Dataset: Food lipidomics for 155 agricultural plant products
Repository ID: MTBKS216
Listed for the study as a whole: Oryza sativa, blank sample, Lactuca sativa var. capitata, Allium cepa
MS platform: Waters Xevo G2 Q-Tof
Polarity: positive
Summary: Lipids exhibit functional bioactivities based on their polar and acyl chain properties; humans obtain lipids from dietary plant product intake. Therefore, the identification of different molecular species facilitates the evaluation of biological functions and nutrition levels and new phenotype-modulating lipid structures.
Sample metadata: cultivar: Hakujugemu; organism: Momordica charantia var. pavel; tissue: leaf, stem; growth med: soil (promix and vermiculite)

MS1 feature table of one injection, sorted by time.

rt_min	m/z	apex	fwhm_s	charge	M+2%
9.47	171.144	6.2e2	3	-	-
9.47	207.162	4.0e2	3	-	-
9.48	688.481	1.1e3	3	-	-
9.48	338.346	3.5e2	2	-	-
9.49	712.487	6.4e2	4	-	-
9.49	537.443	5.1e2	5	-	-
9.49	1008.912	4.0e2	2	-	-
9.50	1034.862	6.6e2	3	-	-
9.50	1022.931	5.1e2	3	-	-
9.50	151.125	4.7e2	4	-	-
9.50	156.137	4.1e2	1	-	-
9.50	831.691	3.9e2	2	-	-
9.50	693.443	3.8e2	3	-	-
9.50	843.762	3.3e2	5	-	-
9.51	171.148	5.9e2	4	-	-
9.51	142.121	6.1e2	3	-	-
9.51	756.555	5.7e2	4	-	-
9.51	860.836	5.7e2	3	-	-
9.51	907.531	3.6e2	3	-	-
9.52	980.856	1.3e3	3	1	-
9.52	892.528	7.4e2	3	-	-
9.52	1006.886	7.0e2	2	1	37
9.52	279.165	3.9e2	3	-	-
9.52	716.504	3.3e2	2	-	-
9.52	859.792	6.4e2	1	-	-
9.52	409.391	6.2e2	2	-	-
9.52	1022.889	4.8e2	3	-	-
9.52	395.358	4.4e2	3	-	-
9.52	1024.932	4.3e2	2	-	-
9.52	824.757	4.1e2	2	-	-
9.53	395.369	9.8e2	7	-	-
9.53	147.934	9.3e2	4	-	-
9.53	778.539	6.1e2	3	-	-
9.53	779.540	5.2e2	3	-	-
9.53	613.480	5.1e2	3	-	-
9.53	793.568	1.6e3	3	1	-
9.53	981.872	5.5e2	2	-	-
9.53	1426.375	4.3e2	2	-	-
9.53	759.561	4.1e2	4	-	-
9.53	861.802	3.9e2	3	-	-
9.53	846.803	3.8e2	4	-	-
9.53	690.502	1.4e3	4	-	-
9.53	142.125	6.0e2	2	-	-
9.53	895.551	3.3e2	6	-	-
9.54	981.839	5.4e2	3	-	-
9.54	860.804	1.2e3	6	-	-
9.54	149.931	1.2e3	16	-	-
9.54	188.962	8.3e2	2	-	-
9.54	780.546	6.2e2	2	-	-
9.54	784.581	5.3e2	4	-	-
9.54	716.524	4.2e2	3	-	-
9.54	891.536	3.8e2	3	-	-
9.54	760.585	3.6e2	3	-	-
9.54	847.794	3.5e2	3	-	-
9.55	954.619	8.2e2	3	-	-
9.55	894.546	7.0e2	5	-	-
9.55	1425.387	6.2e2	2	1	-
9.55	888.813	4.3e2	2	-	-
9.55	798.544	3.9e2	2	-	-
9.55	688.478	1.2e3	3	-	-
9.55	714.509	6.4e2	8	1	-
9.56	992.833	6.6e2	2	-	-
9.56	757.553	6.2e2	3	-	-
9.56	861.817	9.2e2	2	-	-
9.56	395.363	4.1e2	1	-	-
9.56	847.813	3.9e2	2	-	-
9.57	128.109	1.3e3	6	-	-
9.57	859.806	1.3e3	5	-	-
9.57	536.432	1.0e3	5	-	-
9.57	170.156	3.8e2	2	-	-
9.57	712.492	5.1e2	1	-	-
9.57	846.782	5.0e2	2	-	-
9.57	427.383	4.7e2	3	-	-
9.57	338.342	4.6e2	5	-	-
9.57	823.729	3.9e2	5	-	-
9.57	1429.376	3.6e2	3	1	-
9.57	188.958	8.7e2	6	-	-
9.57	1425.400	6.5e2	1	-	-
9.57	156.140	5.8e2	3	-	-
9.57	907.650	5.5e2	3	1	41
9.57	562.536	3.7e2	2	-	-
9.57	824.754	3.3e2	5	-	-
9.58	1427.382	6.9e2	2	-	-
9.58	409.376	6.6e2	2	-	-
9.58	151.128	4.6e2	2	-	-
9.58	888.805	4.2e2	3	-	-
9.59	894.534	4.8e2	1	-	-
9.59	713.499	3.5e2	2	-	-
9.59	1428.388	5.2e2	3	-	-
9.59	199.174	4.9e2	3	-	-
9.60	693.447	5.5e2	5	-	-
9.60	171.153	5.1e2	3	-	-
9.60	862.810	3.3e2	5	-	-
9.60	409.385	5.9e2	3	-	-
9.60	859.775	5.1e2	3	-	-
9.60	873.585	4.9e2	2	-	-
9.60	693.439	4.1e2	3	-	-
9.61	758.565	8.2e2	1	-	-
9.61	756.549	7.4e2	6	-	-
9.61	716.513	6.8e2	2	-	-
9.61	155.117	5.6e2	3	-	-
9.61	573.497	3.3e2	3	-	-
9.61	128.104	9.0e2	3	-	-
9.61	149.935	7.2e2	4	-	-
9.61	125.110	7.0e2	4	-	-
9.61	861.835	4.6e2	2	-	-
9.61	537.434	4.5e2	3	-	-
9.61	151.123	4.4e2	6	-	-
9.61	689.497	5.3e2	3	-	-
9.61	819.767	4.6e2	2	-	-
9.61	167.035	3.8e2	3	-	-
9.61	880.842	3.6e2	3	-	-
9.61	907.501	3.6e2	2	-	-
9.62	972.903	7.6e2	2	1	-
9.62	710.473	6.9e2	2	-	-
9.62	137.108	5.6e2	3	-	-
9.62	1425.383	5.1e2	3	-	-
9.62	872.584	8.6e2	2	-	-
9.62	1020.881	4.3e2	2	-	-
9.62	428.387	3.6e2	2	-	-
9.63	149.025	9.6e2	12	-	-
9.63	932.847	6.2e2	3	-	-
9.63	279.160	4.9e2	1	-	-
9.63	207.155	4.4e2	3	-	-
9.63	766.730	4.0e2	3	1	-
9.63	188.965	3.9e2	2	-	-
9.63	1063.933	3.3e2	1	-	-
9.64	536.440	9.7e2	3	-	-
9.64	537.442	6.9e2	3	-	-
9.64	392.288	6.6e2	7	-	-
9.64	894.526	6.3e2	3	-	-
9.64	907.516	4.7e2	5	-	-
9.65	957.885	6.4e2	3	-	-
9.65	450.359	5.5e2	3	-	-
9.65	142.122	4.6e2	2	-	-
9.65	1048.917	3.7e2	1	-	-
9.65	693.455	3.3e2	2	-	-
9.65	688.489	1.4e3	16	1	-
9.65	190.960	7.7e2	17	-	-
9.65	1007.895	7.3e2	3	-	-
9.65	894.544	4.6e2	2	1	-
9.65	114.093	8.4e2	9	-	-
9.65	427.378	4.7e2	3	-	-
9.65	537.450	4.5e2	2	-	-
9.65	710.485	4.1e2	3	-	-
9.66	766.747	4.2e2	3	-	-
9.66	1047.922	3.9e2	3	-	-
9.66	279.164	3.5e2	2	-	-
9.66	199.168	4.6e2	3	-	-
9.66	957.864	4.0e2	3	-	-
9.66	713.480	3.9e2	2	-	-
9.67	872.568	1.0e3	3	-	-
9.67	998.922	3.9e2	2	-	-
9.67	893.535	9.4e2	2	-	-
9.67	1007.916	5.2e2	2	-	-
9.67	693.427	4.5e2	3	-	-
9.67	778.528	4.4e2	1	-	-
9.67	972.893	3.9e2	3	-	-
9.68	1006.890	6.8e2	3	-	-
9.68	536.435	1.0e3	2	-	-
9.68	188.960	8.9e2	17	-	-
9.68	907.501	5.3e2	2	-	-
9.68	892.524	5.3e2	2	-	-
9.68	756.559	5.1e2	5	-	-
9.68	158.160	5.0e2	2	-	-
9.68	792.547	4.7e2	1	-	-
9.68	784.584	4.2e2	2	-	-
9.68	909.514	3.6e2	1	-	-
9.69	873.568	3.9e2	4	-	-
9.69	1006.854	5.4e2	2	-	-
9.69	780.549	4.4e2	4	-	-
9.69	151.127	4.3e2	2	-	-
9.69	1136.976	3.8e2	1	-	-
9.69	691.524	3.8e2	2	-	-
9.70	170.131	1.3e3	18	1	-
9.70	536.444	6.0e2	4	-	-
9.70	691.507	4.1e2	3	-	-
9.70	427.376	7.1e2	5	-	-
9.70	151.123	4.3e2	5	-	-
9.71	748.606	1.2e3	9	-	-
9.71	872.546	5.7e2	4	-	-
9.71	1137.936	5.6e2	4	-	-
9.72	391.268	1.2e3	3	-	-
9.72	1006.874	3.9e2	3	-	-
9.74	1026.844	7.8e2	6	-	-
9.74	1138.957	6.3e2	3	-	-
9.74	392.292	4.5e2	5	-	-
9.75	1109.739	1.2e3	9	-	-
9.75	1025.823	1.0e3	5	-	-
9.75	1077.936	6.3e2	2	1	-
9.75	714.497	5.7e2	9	-	-
9.75	689.489	5.5e2	5	-	-
9.75	1151.983	3.8e2	6	-	-
9.75	749.601	3.3e2	5	-	-
9.75	1076.897	3.3e2	5	-	-
9.76	1111.753	1.5e3	5	1	34
9.76	1136.961	1.0e3	8	-	-
9.76	1091.923	9.7e2	7	1	-
9.76	690.505	9.2e2	13	-	-
9.76	1036.896	5.3e2	5	-	-
